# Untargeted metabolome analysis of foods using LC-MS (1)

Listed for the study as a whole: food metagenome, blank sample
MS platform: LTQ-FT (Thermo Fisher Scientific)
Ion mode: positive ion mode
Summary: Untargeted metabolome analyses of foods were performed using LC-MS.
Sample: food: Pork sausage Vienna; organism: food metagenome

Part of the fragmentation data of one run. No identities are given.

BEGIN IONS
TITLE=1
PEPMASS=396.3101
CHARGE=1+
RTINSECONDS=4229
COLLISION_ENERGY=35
144.1221 9
150.9445 26
217.2637 20
235.0568 100
239.1063 31
337.2234 33
361.3148 79
378.3654 17
379.2610 6
382.1240 79
END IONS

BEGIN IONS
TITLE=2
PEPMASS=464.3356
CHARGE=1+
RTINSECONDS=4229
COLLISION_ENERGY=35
213.2685 17
243.1490 36
257.1207 28
285.1523 30
293.2119 20
411.0936 26
432.2966 19
436.3692 22
446.3979 100
447.1650 51
END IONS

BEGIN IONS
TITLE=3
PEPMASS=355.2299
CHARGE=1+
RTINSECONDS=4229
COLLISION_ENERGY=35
281.1329 4
295.2356 5
313.6734 29
323.1306 6
327.2424 4
337.2308 100
END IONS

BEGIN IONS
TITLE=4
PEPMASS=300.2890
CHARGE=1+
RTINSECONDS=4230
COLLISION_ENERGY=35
283.2731 100
END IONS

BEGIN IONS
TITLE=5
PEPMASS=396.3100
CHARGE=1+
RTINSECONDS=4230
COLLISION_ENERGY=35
157.0434 16
175.0858 15
179.2148 15
217.1432 100
235.2464 38
255.0667 13
337.1556 17
350.2527 14
378.2028 69
379.1443 25
END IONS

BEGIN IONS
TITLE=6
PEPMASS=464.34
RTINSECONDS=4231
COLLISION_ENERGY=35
199.1405 14
243.1823 31
402.9658 14
415.4024 10
427.8486 10
428.5030 10
432.4879 24
446.4507 100
447.3990 16
455.4975 11
END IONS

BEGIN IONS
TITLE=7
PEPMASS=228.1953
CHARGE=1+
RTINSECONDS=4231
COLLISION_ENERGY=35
176.1049 49
193.0333 5
194.1596 100
211.1863 64
212.1633 83
END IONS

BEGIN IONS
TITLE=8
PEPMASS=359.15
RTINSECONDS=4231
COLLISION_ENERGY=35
235.1678 4
251.2202 13
265.1406 6
322.8367 5
327.1233 15
340.4025 17
341.3471 100
END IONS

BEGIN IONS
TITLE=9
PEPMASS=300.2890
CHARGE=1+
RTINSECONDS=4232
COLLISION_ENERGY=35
283.2757 100
END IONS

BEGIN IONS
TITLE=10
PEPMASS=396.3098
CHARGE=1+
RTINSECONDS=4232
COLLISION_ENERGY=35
133.0754 16
146.8382 9
160.8793 17
179.1411 15
217.2485 86
235.1948 28
332.2632 9
337.0922 27
378.3623 100
379.3150 21
END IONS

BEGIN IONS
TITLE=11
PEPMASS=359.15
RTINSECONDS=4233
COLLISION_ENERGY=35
205.0930 10
251.2655 10
270.2524 6
309.1517 6
313.0942 4
317.1933 4
327.1394 5
340.3967 31
341.2595 100
END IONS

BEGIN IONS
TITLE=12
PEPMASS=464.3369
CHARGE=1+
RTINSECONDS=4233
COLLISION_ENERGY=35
187.0171 11
239.1076 9
243.1523 39
257.2655 19
267.1747 20
429.1633 10
432.2087 41
433.2416 12
446.2827 100
447.1411 70
END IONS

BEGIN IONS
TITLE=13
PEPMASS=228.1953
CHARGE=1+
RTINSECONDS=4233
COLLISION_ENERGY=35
176.1830 45
194.0930 100
211.2025 60
212.1042 80
END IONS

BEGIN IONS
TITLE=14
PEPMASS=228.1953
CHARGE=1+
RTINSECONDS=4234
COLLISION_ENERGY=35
175.1341 43
193.1783 100
210.2332 40
211.0907 83
END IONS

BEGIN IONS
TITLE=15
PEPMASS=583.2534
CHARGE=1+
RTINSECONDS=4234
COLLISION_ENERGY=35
304.2142 14
402.3026 100
403.2326 40
404.3461 18
511.3489 12
539.4766 15
555.4136 15
565.3146 27
566.3725 34
567.5202 13
END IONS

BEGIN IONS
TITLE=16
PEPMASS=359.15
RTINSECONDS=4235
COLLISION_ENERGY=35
251.2210 11
323.2726 16
327.1160 6
340.1004 5
341.3083 100
END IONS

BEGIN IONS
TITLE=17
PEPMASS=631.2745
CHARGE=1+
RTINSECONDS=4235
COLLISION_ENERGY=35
462.2888 6
478.2455 48
479.7031 9
480.4080 23
581.3801 56
599.4053 100
613.1089 58
END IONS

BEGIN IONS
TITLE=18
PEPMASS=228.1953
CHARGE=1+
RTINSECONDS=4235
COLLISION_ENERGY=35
176.1621 51
194.0768 100
212.2060 66
END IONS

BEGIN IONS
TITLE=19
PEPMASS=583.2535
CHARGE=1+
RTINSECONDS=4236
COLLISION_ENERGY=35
304.1830 14
402.2508 100
403.2827 40
404.3863 14
511.3833 10
539.4177 13
555.4160 24
565.3645 28
566.3872 19
568.3845 11
END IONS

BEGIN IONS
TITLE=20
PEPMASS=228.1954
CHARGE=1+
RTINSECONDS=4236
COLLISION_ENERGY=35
175.1772 46
193.1549 100
210.2660 42
211.1740 82
END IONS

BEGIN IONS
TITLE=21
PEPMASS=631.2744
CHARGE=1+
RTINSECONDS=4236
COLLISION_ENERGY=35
462.4821 7
478.3216 47
480.2941 32
581.3308 64
599.3718 100
613.2040 48
END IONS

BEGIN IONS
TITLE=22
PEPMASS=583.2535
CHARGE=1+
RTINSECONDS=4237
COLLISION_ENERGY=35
304.3099 13
305.1536 13
402.3929 52
403.2762 100
404.2409 28
540.3313 14
556.3785 25
566.2938 43
567.3764 24
569.4128 19
END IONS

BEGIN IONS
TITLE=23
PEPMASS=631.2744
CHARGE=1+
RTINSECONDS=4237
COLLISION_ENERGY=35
462.8948 4
478.3427 13
479.2503 21
480.3748 5
481.3683 17
538.9698 4
582.3016 51
600.2791 100
613.6359 7
614.2747 43
END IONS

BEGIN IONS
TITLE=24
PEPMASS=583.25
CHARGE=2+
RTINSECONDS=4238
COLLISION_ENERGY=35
304.1735 14
402.3081 100
403.2988 23
510.3026 8
511.3777 9
539.4067 12
555.3438 17
565.3635 32
566.3541 14
568.3653 10
END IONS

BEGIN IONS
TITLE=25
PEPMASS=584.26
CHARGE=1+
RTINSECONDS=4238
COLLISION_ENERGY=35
304.1547 16
402.2318 100
403.2849 44
404.3620 11
510.3105 10
511.3331 10
539.3956 14
555.3448 19
565.3826 19
566.3930 19
END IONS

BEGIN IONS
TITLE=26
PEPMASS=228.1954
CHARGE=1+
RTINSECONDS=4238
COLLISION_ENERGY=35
175.0678 51
193.0912 100
210.1700 37
211.1184 80
END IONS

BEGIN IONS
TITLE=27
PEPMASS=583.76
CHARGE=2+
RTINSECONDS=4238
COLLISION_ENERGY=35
304.1631 18
402.2467 100
403.2589 30
510.3994 11
511.3137 10
539.3522 14
555.4471 22
565.3665 33
566.3678 17
568.2980 7
END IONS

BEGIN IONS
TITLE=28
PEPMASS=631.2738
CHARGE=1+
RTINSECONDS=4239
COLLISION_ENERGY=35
462.3242 11
478.2898 49
480.4526 16
581.3475 55
599.3147 100
613.1382 39
END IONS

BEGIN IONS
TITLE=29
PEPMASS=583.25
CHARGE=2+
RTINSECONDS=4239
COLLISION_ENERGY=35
304.1678 19
402.2839 100
403.3146 26
510.3903 11
511.3632 9
539.3527 13
555.3878 19
565.3951 30
566.3395 15
568.3866 13
END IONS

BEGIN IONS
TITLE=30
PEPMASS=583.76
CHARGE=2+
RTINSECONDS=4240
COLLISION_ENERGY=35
304.1749 13
402.2453 100
403.2376 32
510.3496 10
511.4053 10
521.2690 10
539.4136 12
555.3792 18
565.3654 25
566.3195 17
END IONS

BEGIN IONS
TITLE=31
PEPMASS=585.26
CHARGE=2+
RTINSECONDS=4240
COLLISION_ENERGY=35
304.2534 12
402.2523 44
403.2820 100
404.3135 29
512.3435 13
540.4761 11
556.3644 21
566.3892 36
567.3665 17
569.3248 14
END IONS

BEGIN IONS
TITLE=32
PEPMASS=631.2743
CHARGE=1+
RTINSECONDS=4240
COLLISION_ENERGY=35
478.2997 19
479.2629 59
480.1824 9
481.4081 38
581.2720 7
582.3417 76
599.6712 38
600.4340 100
613.6905 19
614.3325 42
END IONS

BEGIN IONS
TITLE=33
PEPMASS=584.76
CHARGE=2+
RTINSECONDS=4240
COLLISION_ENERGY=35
304.1694 11
305.1847 11
402.2549 61
403.3174 100
404.3021 23
540.4017 14
556.3604 22
566.3237 34
567.3455 16
569.3858 13
END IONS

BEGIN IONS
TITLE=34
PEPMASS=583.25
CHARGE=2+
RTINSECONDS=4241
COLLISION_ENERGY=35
280.0737 8
304.1016 14
402.2892 100
403.2815 25
510.3990 10
539.4453 14
555.3347 18
565.3471 32
566.4213 15
568.3298 11
END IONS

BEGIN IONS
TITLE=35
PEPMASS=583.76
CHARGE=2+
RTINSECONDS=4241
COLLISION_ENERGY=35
304.1620 15
402.2698 100
403.2577 38
510.2482 14
511.3179 11
539.3730 13
555.3996 18
565.3508 27
566.3438 15
568.2805 10
END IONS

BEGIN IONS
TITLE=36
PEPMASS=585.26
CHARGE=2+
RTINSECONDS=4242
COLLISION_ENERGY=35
304.1781 12
402.3060 44
403.2941 100
404.2544 29
512.3314 13
540.3977 17
556.3847 18
566.3614 32
567.3557 17
569.2941 16
END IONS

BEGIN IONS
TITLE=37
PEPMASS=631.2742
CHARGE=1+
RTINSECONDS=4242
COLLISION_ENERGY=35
478.2501 33
479.3352 54
480.4141 14
481.2741 25
581.4424 18
582.4238 49
599.2830 36
600.3542 100
613.2960 27
614.1800 44
END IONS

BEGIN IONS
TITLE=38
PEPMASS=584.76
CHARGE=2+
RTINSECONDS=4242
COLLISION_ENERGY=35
304.1761 18
402.2778 75
403.3011 100
404.2987 28
511.4293 14
540.3481 19
556.4472 21
566.3509 42
567.4155 17
569.3351 12
END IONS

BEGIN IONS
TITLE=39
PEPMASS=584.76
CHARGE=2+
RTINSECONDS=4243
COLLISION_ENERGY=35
304.2097 16
402.3199 88
403.2940 100
404.2859 27
511.2864 15
540.3903 15
556.4279 21
565.4782 17
566.4023 38
567.3837 19
END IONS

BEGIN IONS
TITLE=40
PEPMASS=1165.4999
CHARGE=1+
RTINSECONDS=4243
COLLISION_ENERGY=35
583.4253 100
END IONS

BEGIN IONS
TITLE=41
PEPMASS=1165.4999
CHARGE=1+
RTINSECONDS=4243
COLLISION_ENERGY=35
495.3126 4
583.3741 100
584.3685 33
972.4882 4
1121.4023 4
END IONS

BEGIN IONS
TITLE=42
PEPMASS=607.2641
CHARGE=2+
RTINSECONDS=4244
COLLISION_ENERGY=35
476.3778 4
562.3309 7
581.3319 28
582.5095 7
583.3705 100
588.4189 15
589.3770 7
599.3926 20
612.9482 5
631.0443 50
END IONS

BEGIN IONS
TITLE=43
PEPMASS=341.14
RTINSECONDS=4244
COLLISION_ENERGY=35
134.9890 16
149.0451 7
161.0533 9
323.2044 100
END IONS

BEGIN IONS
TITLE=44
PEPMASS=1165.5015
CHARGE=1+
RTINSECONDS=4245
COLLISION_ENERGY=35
583.4208 100
END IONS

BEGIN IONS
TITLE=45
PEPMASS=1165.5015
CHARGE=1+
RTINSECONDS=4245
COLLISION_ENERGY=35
583.3600 100
584.3235 6
END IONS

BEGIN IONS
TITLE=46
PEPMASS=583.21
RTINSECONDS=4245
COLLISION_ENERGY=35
280.1680 9
304.1821 14
402.2742 100
403.2571 21
510.3007 10
539.4415 13
555.3384 22
565.3326 29
566.3743 13
568.3148 9
END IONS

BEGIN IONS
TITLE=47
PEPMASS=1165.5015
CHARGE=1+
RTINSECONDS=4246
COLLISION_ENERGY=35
583.3046 99
584.3469 100
END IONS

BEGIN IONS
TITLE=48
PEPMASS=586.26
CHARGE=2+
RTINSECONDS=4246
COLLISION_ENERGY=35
402.3942 23
403.3210 64
404.3004 100
405.2834 25
513.4750 12
541.4212 14
557.4233 22
567.3498 45
568.3699 21
570.3232 16
END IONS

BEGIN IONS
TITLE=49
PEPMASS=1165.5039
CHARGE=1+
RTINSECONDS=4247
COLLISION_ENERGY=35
583.3409 100
END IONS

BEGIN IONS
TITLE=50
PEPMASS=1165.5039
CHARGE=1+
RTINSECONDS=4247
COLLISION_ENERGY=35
583.3523 100
END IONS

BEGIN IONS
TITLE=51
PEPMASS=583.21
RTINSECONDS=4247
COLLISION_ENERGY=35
304.1566 13
366.2159 8
402.2747 100
403.2720 24
510.3403 9
511.5035 9
539.3842 13
555.3508 18
565.3614 28
566.4781 10
END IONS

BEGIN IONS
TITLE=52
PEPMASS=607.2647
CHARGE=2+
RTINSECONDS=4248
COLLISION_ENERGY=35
581.3487 30
583.4065 100
599.4960 14
613.3312 5
631.1024 35
END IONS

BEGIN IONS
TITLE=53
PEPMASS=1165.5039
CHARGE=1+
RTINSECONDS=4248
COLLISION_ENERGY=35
402.4494 4
583.3813 100
584.3824 97
585.3792 7
END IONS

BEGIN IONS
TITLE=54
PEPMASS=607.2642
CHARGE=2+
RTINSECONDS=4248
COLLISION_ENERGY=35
581.3354 21
582.3002 5
583.3479 100
588.4028 6
599.4409 22
613.3243 5
631.1348 47
END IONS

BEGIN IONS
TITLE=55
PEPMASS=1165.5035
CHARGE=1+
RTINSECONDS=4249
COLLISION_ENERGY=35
583.4089 100
584.3232 99
END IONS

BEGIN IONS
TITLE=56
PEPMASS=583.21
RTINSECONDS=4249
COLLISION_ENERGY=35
304.1577 16
402.2584 100
403.3212 23
510.3747 9
511.3688 11
539.4515 15
555.3386 20
565.3736 30
566.3372 14
568.3593 9
END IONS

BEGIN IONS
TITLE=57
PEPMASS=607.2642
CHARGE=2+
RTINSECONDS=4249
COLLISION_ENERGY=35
581.3412 33
582.5389 18
583.3968 100
584.3143 27
599.3229 24
600.3527 4
613.0001 6
631.0439 47
632.0890 14
END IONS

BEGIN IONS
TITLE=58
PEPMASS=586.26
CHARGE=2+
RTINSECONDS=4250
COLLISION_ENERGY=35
402.2350 27
403.2770 84
404.2849 100
405.2915 29
512.4171 19
541.4026 24
557.3889 26
567.3764 43
568.3500 24
570.3458 15
END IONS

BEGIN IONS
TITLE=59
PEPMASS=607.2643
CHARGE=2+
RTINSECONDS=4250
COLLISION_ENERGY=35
581.3380 25
582.3456 12
583.3670 100
584.3829 31
599.2958 23
600.2814 5
613.0757 5
631.0855 42
632.1339 12
END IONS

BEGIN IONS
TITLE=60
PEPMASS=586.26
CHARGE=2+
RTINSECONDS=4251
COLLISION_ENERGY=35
402.3030 20
403.3108 68
404.2990 100
405.2865 30
513.4059 15
541.3902 21
557.4260 29
567.4048 39
568.4207 23
570.3409 17
END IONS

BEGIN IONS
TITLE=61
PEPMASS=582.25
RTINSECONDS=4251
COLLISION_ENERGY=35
304.1473 16
402.2366 100
403.2280 13
510.3368 16
511.4192 14
521.3710 10
539.3094 22
555.5125 25
565.4258 34
568.4294 9
END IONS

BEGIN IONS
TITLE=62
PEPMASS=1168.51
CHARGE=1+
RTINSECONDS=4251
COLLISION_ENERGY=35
583.3411 55
584.4122 100
585.4545 60
END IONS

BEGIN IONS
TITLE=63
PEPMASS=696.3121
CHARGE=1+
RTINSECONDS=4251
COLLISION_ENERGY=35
450.2061 7
524.5472 4
583.4110 100
611.1956 6
638.0270 6
641.1675 5
643.5917 6
668.5932 5
678.4092 11
END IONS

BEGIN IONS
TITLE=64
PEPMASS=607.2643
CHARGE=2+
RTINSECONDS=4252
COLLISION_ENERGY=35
581.2845 27
582.5631 17
583.3870 100
584.3305 20
599.3038 23
600.3198 6
613.0875 6
631.0743 45
632.0974 11
END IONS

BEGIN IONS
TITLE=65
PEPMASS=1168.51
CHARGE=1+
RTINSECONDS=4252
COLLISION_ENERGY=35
583.3412 51
584.3717 100
585.3578 58
END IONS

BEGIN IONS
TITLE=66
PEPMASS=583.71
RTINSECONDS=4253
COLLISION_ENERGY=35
304.2006 16
402.2386 100
403.2512 32
510.4161 10
521.4727 8
539.3366 9
555.3741 15
565.3581 30
566.4076 13
568.3203 10
END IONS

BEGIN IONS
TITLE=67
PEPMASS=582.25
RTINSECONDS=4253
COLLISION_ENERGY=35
304.2571 13
402.2910 100
403.3084 12
510.3867 14
521.4680 9
539.3613 18
555.4496 22
565.3387 36
566.3436 9
568.3449 10
END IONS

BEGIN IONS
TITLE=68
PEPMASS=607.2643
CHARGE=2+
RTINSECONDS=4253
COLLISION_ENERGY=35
581.3027 27
582.5305 33
583.3817 100
584.3281 80
585.4471 13
599.2686 28
600.3732 18
613.0823 8
631.0353 49
632.2148 39
END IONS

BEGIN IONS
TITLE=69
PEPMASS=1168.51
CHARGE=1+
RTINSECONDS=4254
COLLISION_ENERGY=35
583.3687 61
584.3552 100
585.3044 63
END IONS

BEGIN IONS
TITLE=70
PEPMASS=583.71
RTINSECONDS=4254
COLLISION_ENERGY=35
304.1648 18
402.2306 100
403.2784 36
510.2881 11
511.3604 10
539.4191 11
555.4138 16
565.3737 30
566.4702 15
568.3358 11
END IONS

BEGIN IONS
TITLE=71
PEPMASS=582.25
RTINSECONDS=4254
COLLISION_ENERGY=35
304.2441 17
366.3079 9
402.2878 100
510.3117 14
511.5065 11
521.4399 9
539.2889 16
555.5058 24
565.3700 38
568.4163 14
END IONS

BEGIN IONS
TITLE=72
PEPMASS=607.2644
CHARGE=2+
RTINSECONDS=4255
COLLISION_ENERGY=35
581.3370 28
582.5193 25
583.3881 100
584.3753 57
585.3071 8
599.3067 32
600.4054 9
631.0471 52
632.1231 20
633.3375 6
END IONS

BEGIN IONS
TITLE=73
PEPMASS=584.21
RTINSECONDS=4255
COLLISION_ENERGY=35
304.2010 15
402.2933 100
403.3099 32
404.3223 11
511.4626 12
539.3182 17
555.3818 20
565.3513 30
566.3815 16
568.3173 11
END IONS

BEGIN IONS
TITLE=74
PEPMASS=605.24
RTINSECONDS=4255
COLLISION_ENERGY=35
355.2665 8
408.2317 7
424.1902 6
440.3483 7
533.4188 7
543.3179 6
561.3742 50
562.4391 8
587.3004 100
588.4321 20
END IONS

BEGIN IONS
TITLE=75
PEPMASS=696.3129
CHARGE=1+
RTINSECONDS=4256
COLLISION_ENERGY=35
581.5854 5
583.4514 100
END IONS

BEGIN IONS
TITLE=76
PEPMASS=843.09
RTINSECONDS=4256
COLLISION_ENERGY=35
621.9927 18
625.2042 42
668.6732 39
683.8303 25
763.5365 27
769.6950 22
799.1111 100
806.7473 35
824.5881 26
825.3826 56
END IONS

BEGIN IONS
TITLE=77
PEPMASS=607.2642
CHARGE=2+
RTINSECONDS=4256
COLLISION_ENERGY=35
581.3459 22
582.3458 15
583.4103 100
584.3279 50
585.4490 6
599.3079 27
600.3703 8
631.0862 48
632.1456 21
633.2172 6
END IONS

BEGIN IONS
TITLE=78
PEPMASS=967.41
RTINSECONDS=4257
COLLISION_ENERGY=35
531.0701 19
637.1422 23
655.2988 14
830.8890 15
851.0146 32
894.8132 14
905.5715 100
931.2017 35
940.0865 13
949.6402 30
END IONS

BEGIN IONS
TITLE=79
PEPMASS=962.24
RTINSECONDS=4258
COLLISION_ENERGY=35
576.4922 100
582.3971 62
583.2520 83
584.2385 63
592.0432 33
621.2740 46
852.6364 96
904.1728 38
947.3549 60
962.2518 53
END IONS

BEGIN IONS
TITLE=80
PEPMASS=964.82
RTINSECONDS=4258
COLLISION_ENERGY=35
445.4255 27
583.1931 17
605.3410 18
606.2734 28
621.2622 28
796.6545 100
811.3662 33
846.9448 22
919.9121 18
946.2844 63
END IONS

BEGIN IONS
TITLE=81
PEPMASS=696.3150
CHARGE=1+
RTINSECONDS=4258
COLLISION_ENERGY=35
583.4127 100
652.6736 4
673.8050 4
678.3144 12
END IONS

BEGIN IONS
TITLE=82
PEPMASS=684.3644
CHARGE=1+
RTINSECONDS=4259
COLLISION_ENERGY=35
397.3413 20
436.3190 12
438.3073 18
449.3688 14
462.1948 16
640.6494 50
641.7177 17
657.4512 14
666.4686 100
667.4185 19
END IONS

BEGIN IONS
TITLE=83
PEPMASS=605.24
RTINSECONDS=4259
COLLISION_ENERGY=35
355.2103 7
424.2999 6
438.3161 7
439.1978 4
543.2859 4
544.3643 6
561.4028 43
562.4201 9
587.3278 100
588.4476 13
END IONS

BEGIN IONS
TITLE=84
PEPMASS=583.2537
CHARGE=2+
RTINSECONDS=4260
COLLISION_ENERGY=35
304.2225 12
402.3112 100
403.2596 34
510.3320 10
511.4246 10
521.3688 10
539.4177 10
555.4171 15
565.4014 29
566.3887 14
END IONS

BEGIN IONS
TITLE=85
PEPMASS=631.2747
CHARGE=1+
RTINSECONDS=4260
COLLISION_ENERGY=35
255.1007 12
333.3526 45
462.3693 12
478.2775 100
581.4728 16
597.9775 16
599.3080 46
612.1674 16
613.3699 74
621.5958 12
END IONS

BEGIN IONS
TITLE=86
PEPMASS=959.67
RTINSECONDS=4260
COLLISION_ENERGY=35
379.3385 48
644.2995 33
661.5192 31
757.0546 45
757.7618 77
895.6434 39
896.9997 53
898.2349 34
923.0161 100
941.6080 59
END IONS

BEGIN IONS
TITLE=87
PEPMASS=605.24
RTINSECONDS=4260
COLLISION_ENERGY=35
251.2056 7
355.2716 9
365.2464 6
438.3286 10
440.3640 6
533.4114 5
561.3351 54
562.3487 10
587.2916 100
588.4112 21
END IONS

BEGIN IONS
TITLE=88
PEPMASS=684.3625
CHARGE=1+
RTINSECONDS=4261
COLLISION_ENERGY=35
396.1134 19
397.3478 24
436.3025 13
438.3019 32
462.3512 14
640.4793 56
641.4401 15
656.5253 12
666.4915 100
667.4984 38
END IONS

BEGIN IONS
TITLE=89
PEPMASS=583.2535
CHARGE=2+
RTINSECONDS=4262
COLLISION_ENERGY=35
304.2620 16
384.2527 8
402.2475 100
403.2783 28
510.4128 10
539.4152 11
555.3328 26
565.3593 30
566.3598 19
568.3933 11
END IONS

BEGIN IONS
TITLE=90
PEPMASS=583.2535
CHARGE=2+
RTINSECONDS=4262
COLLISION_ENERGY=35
304.2516 14
402.2778 100
403.2667 35
510.3865 11
511.4080 11
539.3706 14
555.3976 14
565.3372 26
566.3532 22
568.3140 9
END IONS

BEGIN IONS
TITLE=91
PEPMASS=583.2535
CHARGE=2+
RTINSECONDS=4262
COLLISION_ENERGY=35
304.1937 15
402.2780 100
403.2838 30
510.3577 8
511.3861 11
521.3342 8
539.3544 10
555.3622 17
565.3521 22
566.3281 13
END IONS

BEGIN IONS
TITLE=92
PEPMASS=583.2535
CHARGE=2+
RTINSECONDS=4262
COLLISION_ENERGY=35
304.1752 12
402.3411 60
403.2980 100
404.3005 31
511.3434 12
540.3915 18
556.4005 17
566.3305 33
567.3959 26
569.3543 16
END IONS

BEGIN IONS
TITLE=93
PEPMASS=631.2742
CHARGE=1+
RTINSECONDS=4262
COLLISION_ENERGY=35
462.3575 13
478.2728 73
480.5424 23
538.1198 5
581.2297 32
598.4465 17
599.3052 100
612.4847 21
613.3016 37
END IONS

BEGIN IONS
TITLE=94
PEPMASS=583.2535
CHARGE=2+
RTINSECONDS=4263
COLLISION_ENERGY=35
304.2703 15
402.2527 100
403.2974 20
510.3624 10
511.4732 11
539.2937 13
555.4083 17
565.3351 25
566.3687 15
568.3334 10
END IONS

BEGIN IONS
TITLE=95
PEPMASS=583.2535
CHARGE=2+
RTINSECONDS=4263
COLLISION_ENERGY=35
304.2865 14
402.2648 100
403.3104 33
511.3910 11
521.4027 9
539.4411 13
555.3858 22
565.3668 27
566.4420 17
568.3575 9
END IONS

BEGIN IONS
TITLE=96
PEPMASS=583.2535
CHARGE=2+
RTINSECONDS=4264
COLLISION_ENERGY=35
280.1842 9
304.1530 12
402.2750 100
403.2889 35
404.2664 10
510.3834 10
539.3453 15
555.3669 16
565.3766 28
566.4059 18
END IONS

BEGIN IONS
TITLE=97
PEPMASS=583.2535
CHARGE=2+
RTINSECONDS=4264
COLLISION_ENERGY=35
304.1526 14
305.1899 14
402.2234 50
403.2794 100
404.2495 33
540.3822 15
556.4001 16
566.3527 39
567.3779 18
569.3044 18
END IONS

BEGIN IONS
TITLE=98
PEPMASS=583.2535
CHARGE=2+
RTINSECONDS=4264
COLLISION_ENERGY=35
304.2477 18
402.2360 86
403.2729 100
404.2930 25
511.2368 14
540.3236 17
556.3979 19
565.3292 17
566.3478 38
567.3527 16
END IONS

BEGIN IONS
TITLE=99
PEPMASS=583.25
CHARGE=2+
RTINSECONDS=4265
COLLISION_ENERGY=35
304.2068 12
402.2482 100
403.3210 23
511.3230 9
521.3555 10
539.5117 12
555.3705 17
565.3588 29
566.3592 13
568.3726 10
END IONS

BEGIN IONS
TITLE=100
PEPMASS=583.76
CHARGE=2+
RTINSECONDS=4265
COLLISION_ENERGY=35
304.1880 15
402.2407 100
403.2845 38
404.3195 8
510.3433 10
511.4600 13
539.3500 15
555.3524 17
565.3609 28
566.3350 16
END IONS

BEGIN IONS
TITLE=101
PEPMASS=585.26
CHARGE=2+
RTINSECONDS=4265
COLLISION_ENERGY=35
402.2275 42
403.2814 100
404.3456 25
511.4075 10
522.3749 10
540.4105 11
556.3937 21
566.3813 29
567.3636 17
569.3433 15
END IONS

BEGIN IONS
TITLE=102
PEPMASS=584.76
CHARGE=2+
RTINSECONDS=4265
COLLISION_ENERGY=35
304.1486 12
402.2538 81
403.2862 100
404.2706 28
511.3693 14
540.3905 17
556.3970 21
565.3934 15
566.3784 43
567.3458 14
END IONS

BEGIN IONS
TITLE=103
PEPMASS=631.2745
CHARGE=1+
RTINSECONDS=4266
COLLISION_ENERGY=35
333.2351 6
462.4348 9
478.3171 59
479.4958 6
480.3279 39
581.2681 66
598.7382 27
599.4100 100
612.7438 21
613.3590 66
END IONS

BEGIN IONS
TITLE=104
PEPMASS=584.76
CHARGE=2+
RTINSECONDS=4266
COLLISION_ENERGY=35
304.1720 15
402.2830 80
403.2694 100
404.2988 21
511.3925 11
540.3810 17
556.4269 20
566.3876 37
567.3439 16
569.3168 13
END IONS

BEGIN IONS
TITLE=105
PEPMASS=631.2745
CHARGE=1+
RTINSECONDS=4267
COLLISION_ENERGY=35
463.4204 8
478.3885 25
479.4784 16
480.2206 8
481.4406 15
582.3050 32
583.4409 7
599.0900 18
600.3243 100
614.1308 57
END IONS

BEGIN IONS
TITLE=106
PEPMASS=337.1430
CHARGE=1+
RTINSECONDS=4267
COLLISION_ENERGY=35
149.0141 12
151.0313 13
160.9910 42
165.0103 41
177.0489 100
199.1720 10
201.2275 10
279.1848 12
306.1127 38
307.2399 13
END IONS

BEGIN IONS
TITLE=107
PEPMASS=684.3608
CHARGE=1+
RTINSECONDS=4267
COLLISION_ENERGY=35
397.3674 26
436.2488 13
438.3469 34
462.4720 9
466.2621 11
640.5173 68
641.5258 21
656.5809 9
666.4609 100
667.4482 32
END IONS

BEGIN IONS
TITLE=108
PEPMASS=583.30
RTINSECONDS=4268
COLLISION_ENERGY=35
304.2164 11
402.2435 100
403.3430 28
510.3859 12
511.4280 10
539.3972 15
555.3927 21
565.3643 25
566.3752 14
568.4064 10
END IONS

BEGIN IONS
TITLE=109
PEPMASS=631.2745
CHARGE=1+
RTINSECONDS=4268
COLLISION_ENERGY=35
478.3558 12
479.2340 17
481.3567 10
581.4518 12
582.4151 86
599.3818 12
600.3930 100
612.7005 21
613.5891 16
614.2971 73
END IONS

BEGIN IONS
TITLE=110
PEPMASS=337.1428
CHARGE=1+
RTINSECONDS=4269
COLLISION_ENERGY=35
149.0381 15
151.1349 12
160.9976 33
165.0960 60
177.0285 100
184.9671 13
279.1813 22
306.2314 37
307.2231 14
319.2773 12
END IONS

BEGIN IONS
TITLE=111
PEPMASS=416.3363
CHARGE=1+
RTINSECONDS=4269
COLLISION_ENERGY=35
144.9119 51
219.2565 61
237.1531 66
255.1354 33
330.9288 66
339.2119 100
357.1718 75
398.3928 38
399.3114 18
401.3888 39
END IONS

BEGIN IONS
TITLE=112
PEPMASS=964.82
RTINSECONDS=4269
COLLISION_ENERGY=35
316.9399 62
611.2203 40
787.9673 24
837.2767 74
878.5993 100
879.5051 30
918.3963 34
924.6662 39
927.4998 28
947.0305 40
END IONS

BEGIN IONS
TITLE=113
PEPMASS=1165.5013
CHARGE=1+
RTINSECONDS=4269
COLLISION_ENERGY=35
374.3611 18
583.2635 100
862.6814 34
END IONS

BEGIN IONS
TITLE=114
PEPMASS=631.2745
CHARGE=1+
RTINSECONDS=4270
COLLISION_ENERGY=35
432.4221 8
478.3826 13
479.2034 17
481.4422 7
538.1902 8
572.3105 6
582.3429 84
600.1013 100
613.3915 43
614.3610 93
END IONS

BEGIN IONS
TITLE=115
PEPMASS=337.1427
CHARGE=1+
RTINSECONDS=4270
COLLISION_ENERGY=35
148.9691 16
151.0728 13
161.0315 36
165.0834 41
177.0215 100
215.1060 6
279.1361 16
306.1803 20
307.1141 13
319.3891 10
END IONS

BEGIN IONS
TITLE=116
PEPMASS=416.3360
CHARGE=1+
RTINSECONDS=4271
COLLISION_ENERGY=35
144.8111 71
219.2475 53
237.1619 63
255.1172 42
269.1371 29
283.0214 17
331.1357 37
339.3339 100
357.1823 87
398.2557 33
END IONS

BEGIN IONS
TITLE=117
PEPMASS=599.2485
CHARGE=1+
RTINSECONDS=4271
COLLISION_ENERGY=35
386.3225 8
564.3963 5
581.2917 100
582.3024 8
END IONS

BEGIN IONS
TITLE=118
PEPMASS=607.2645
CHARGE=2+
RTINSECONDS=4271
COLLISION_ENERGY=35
548.5695 5
571.1235 4
579.4556 7
581.3732 84
583.3397 100
588.3326 15
589.6069 5
613.1694 17
631.0485 11
END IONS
